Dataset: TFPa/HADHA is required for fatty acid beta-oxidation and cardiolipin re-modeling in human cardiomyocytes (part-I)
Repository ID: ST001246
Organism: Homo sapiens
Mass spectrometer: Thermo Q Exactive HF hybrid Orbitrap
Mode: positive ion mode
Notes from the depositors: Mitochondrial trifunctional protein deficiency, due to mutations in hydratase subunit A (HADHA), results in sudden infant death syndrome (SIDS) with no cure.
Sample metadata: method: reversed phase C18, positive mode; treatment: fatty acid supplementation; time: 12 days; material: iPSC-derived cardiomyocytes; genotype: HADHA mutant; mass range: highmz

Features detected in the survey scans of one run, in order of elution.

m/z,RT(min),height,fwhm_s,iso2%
1465.361,12.31,1.0e5,2,-
1468.549,12.31,4.0e4,2,-
1373.261,12.31,5.5e4,2,64
1472.321,12.32,3.6e5,2,72
1390.180,12.32,9.5e4,12,-
1450.350,12.32,7.6e4,1,70
1538.459,12.32,6.1e4,2,23
1488.307,12.32,5.0e4,2,68
1495.395,12.32,4.6e4,2,34
1588.250,12.32,4.1e4,2,-
1530.289,12.32,1.5e5,2,101
1345.232,12.32,4.3e4,1,-
1219.152,12.32,5.4e4,2,-
1391.181,12.33,6.7e4,14,-
1504.267,12.33,5.7e4,19,-
1397.298,12.33,1.0e5,2,-
1328.114,12.35,1.6e5,2,44
1440.239,12.35,1.1e5,2,53
1427.309,12.35,8.5e4,2,56
1411.213,12.35,4.9e4,5,55
1225.835,12.35,4.5e4,2,49
1541.394,12.36,6.5e4,2,24
1540.386,12.36,4.3e4,2,-
1260.090,12.38,9.0e4,2,39
1603.503,12.39,1.5e5,2,84
1381.252,12.42,4.1e4,2,-
1373.212,12.44,5.7e4,3,52
1709.515,12.48,4.9e4,2,79
1527.435,12.49,4.3e4,2,82
1595.498,12.53,1.0e5,2,-
1597.505,12.53,7.6e4,2,-
1569.482,12.54,6.5e4,2,73
1663.560,12.56,5.2e4,2,90
1501.346,12.59,4.7e4,2,71
